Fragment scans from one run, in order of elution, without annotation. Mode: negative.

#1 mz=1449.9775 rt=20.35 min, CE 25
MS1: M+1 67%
m/z          INTENSITY
-------------------------
1449.9722    3638
942.7322     804
697.4803     2373
696.4671     1085
695.4583     1617
583.5585     697
480.9604     696
433.2332     1636
415.2272     4487
301.2177     1488
281.2477     1556
280.2360     2000
279.2321     10000
226.8023     2128
152.9945     3438
78.9577      1641

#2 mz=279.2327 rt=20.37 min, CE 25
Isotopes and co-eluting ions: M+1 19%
m/z          INTENSITY
-------------------------
279.2326     10000
158.9081     218

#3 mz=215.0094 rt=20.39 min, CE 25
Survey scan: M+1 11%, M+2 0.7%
m/z          INTENSITY
-------------------------
215.1275     80
215.0583     71
215.0481     54
215.0092     10000
214.9702     54
214.9605     77

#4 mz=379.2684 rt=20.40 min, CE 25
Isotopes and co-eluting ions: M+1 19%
m/z          INTENSITY
-------------------------
362.0210     4871
301.2145     5845
266.7986     4434
256.3217     5317
227.8889     10000
174.9556     5366

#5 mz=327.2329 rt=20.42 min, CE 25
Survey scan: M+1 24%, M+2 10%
m/z          INTENSITY
-------------------------
283.2405     10000
252.7851     3655
115.9194     5854
110.9315     4180
75.0076      5124

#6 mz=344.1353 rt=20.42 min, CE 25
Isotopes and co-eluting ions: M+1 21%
m/z          INTENSITY
-------------------------
301.2185     3730
276.0530     3669
228.8603     3650
208.0647     10000
205.9729     3376
167.9872     3506
159.1970     3416
75.0799      3069
75.0325      3792

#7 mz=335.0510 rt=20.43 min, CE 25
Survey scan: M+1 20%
m/z          INTENSITY
-------------------------
335.0480     8726
302.7996     2181
294.9950     2190
265.0471     10000
213.7662     2018
206.7948     1794
154.9324     2053
128.1491     1702
116.8499     1616
110.9419     2197
96.9216      1757

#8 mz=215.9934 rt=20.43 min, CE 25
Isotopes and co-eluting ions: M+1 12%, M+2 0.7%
m/z          INTENSITY
-------------------------
215.9931     10000
157.8625     68
144.0083     193
125.8722     56

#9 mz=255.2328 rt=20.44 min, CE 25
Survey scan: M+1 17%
m/z          INTENSITY
-------------------------
255.2325     10000
219.8467     338
211.1703     543
186.9287     646
110.9290     289

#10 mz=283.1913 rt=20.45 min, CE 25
m/z          INTENSITY
-------------------------
265.1810     4923
240.8708     10000
239.2007     7247
225.1812     4088

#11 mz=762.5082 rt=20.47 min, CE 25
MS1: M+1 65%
m/z          INTENSITY
-------------------------
762.5144     5977
706.3557     1622
686.7491     1659
678.1575     1760
452.2799     3206
398.8482     1810
327.2322     10000
301.2431     3979
283.2422     6343
255.2313     7710
210.2408     1952
110.9364     2142

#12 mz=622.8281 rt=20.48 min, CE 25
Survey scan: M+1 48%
m/z          INTENSITY
-------------------------
494.4007     7437
492.9735     10000
421.4931     7925
296.3208     8579
231.9313     7979

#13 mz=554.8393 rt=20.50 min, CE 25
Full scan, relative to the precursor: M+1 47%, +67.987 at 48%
m/z          INTENSITY
-------------------------
437.3750     3098
301.2129     8691
231.9319     10000
187.9406     4004
114.8707     3018

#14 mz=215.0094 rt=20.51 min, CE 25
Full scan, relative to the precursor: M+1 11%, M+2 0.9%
m/z          INTENSITY
-------------------------
215.1276     106
215.0582     83
215.0481     58
215.0092     10000
214.9704     54
214.9609     53

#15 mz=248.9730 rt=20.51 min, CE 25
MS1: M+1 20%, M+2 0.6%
m/z          INTENSITY
-------------------------
248.9728     10000
154.9729     91
112.9845     1218

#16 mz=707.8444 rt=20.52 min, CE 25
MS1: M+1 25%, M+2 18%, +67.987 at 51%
m/z          INTENSITY
-------------------------
367.9065     10000
299.9179     4426
231.9315     4077
230.7506     1616
144.9025     1178
143.9047     1300
112.9851     2280

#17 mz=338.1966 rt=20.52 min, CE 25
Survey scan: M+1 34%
m/z          INTENSITY
-------------------------
229.6936     10000
221.1536     9561
140.9205     5464
132.2874     4954
132.2740     5903
123.1880     5874
120.2047     6660
78.6697      7505
78.3465      5542

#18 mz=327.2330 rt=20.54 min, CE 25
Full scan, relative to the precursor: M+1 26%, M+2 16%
m/z          INTENSITY
-------------------------
283.2412     10000
180.9992     3163
75.0077      3714

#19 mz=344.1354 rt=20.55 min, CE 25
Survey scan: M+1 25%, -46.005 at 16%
m/z          INTENSITY
-------------------------
316.2551     4976
301.2180     8462
300.0042     7412
252.0552     4539
227.2097     10000
227.1892     4502
168.0517     5112
144.9031     5098

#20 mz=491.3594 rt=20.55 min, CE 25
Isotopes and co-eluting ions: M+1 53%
m/z          INTENSITY
-------------------------
378.6745     7261
316.0601     6909
253.5070     7217
230.5675     10000
187.6512     6216
146.4427     6714
82.4342      6216

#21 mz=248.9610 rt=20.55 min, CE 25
m/z          INTENSITY
-------------------------
112.9845     10000

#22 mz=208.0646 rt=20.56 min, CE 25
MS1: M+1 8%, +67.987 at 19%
m/z          INTENSITY
-------------------------
208.0642     10000
164.1066     223
163.9862     178
142.0863     139
107.9237     119

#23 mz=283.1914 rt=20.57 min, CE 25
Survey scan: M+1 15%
m/z          INTENSITY
-------------------------
265.1810     6489
251.8020     4413
240.8689     5053
221.1907     5373
215.0086     10000
173.0436     4430

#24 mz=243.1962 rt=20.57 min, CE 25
m/z          INTENSITY
-------------------------
243.1973     6128
229.8376     781
225.1494     1810
192.9956     692
181.1591     800
174.9551     10000
146.9601     3264
125.0964     1125
115.9202     739

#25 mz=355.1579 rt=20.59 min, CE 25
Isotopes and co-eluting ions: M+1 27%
m/z          INTENSITY
-------------------------
355.1586     10000
301.2214     2747
135.9976     2197
116.9275     3550
89.1137      2671
82.0178      2327

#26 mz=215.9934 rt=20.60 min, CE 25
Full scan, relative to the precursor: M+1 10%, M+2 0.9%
m/z          INTENSITY
-------------------------
215.9933     10000
144.0080     215

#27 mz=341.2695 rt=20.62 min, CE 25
m/z          INTENSITY
-------------------------
341.2709     2993
301.2230     4624
297.2434     5195
283.2611     2976
174.1630     1584
158.9747     1882
115.9193     2340
75.0076      10000

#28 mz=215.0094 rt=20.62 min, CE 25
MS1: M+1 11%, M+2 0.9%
m/z          INTENSITY
-------------------------
215.1270     90
215.0586     79
215.0092     10000
214.9702     56
214.9609     61

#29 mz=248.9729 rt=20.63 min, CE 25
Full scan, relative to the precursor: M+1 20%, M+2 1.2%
m/z          INTENSITY
-------------------------
248.9729     10000
112.9846     3081

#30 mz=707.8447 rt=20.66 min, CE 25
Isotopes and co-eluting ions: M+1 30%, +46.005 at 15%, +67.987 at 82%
m/z          INTENSITY
-------------------------
367.9065     10000
301.2331     4194
299.9179     6479
278.9372     1317
231.9310     5034
168.0387     1353
165.8703     1548
152.0363     1465

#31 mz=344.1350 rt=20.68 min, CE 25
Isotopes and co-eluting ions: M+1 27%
m/z          INTENSITY
-------------------------
301.2235     10000
300.0052     3472
215.9392     3208
208.0647     4360
110.9344     4058

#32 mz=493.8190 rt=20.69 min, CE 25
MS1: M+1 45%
m/z          INTENSITY
-------------------------
447.8093     5078
401.8079     8843
301.2376     6147
301.2059     6865
266.1658     5635
258.0749     4587
248.0280     4749
227.2728     10000

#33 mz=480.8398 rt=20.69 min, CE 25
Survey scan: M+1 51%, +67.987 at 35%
m/z          INTENSITY
-------------------------
445.0134     2084
368.8642     2600
356.8603     10000
283.2638     2253
111.1041     2091
85.9093      1855

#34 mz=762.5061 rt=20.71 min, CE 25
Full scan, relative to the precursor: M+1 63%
m/z          INTENSITY
-------------------------
762.5139     5972
654.0610     2279
521.7135     1802
486.8072     2064
327.2328     9219
326.1955     2083
301.2331     5967
301.1944     3250
283.2407     5537
255.2331     10000
112.9843     3418

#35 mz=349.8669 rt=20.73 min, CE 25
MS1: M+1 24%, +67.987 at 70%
m/z          INTENSITY
-------------------------
120.9727     7290
117.3873     7651
98.2618      10000
95.6779      8213
93.4181      8564
90.1976      7632
81.5964      8521

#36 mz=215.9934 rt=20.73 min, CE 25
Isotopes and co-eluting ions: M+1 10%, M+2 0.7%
m/z          INTENSITY
-------------------------
215.9928     10000
144.0078     203

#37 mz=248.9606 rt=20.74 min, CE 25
m/z          INTENSITY
-------------------------
112.9846     10000

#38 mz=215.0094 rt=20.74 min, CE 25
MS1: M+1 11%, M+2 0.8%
m/z          INTENSITY
-------------------------
215.1278     87
215.0574     52
215.0480     60
215.0092     10000
214.9701     51
214.9601     85

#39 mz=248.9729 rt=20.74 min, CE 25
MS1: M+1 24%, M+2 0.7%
m/z          INTENSITY
-------------------------
248.9728     10000
112.9846     2837

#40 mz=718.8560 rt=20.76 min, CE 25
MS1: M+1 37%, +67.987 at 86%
m/z          INTENSITY
-------------------------
378.9200     3533
310.9320     3801
301.2311     4844
242.9418     10000
174.9551     4929
158.1657     2169

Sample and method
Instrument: Thermo Q Exactive Plus Orbitrap
Run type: pooled QC
Method: negative mode, reversed phase C18
Sample: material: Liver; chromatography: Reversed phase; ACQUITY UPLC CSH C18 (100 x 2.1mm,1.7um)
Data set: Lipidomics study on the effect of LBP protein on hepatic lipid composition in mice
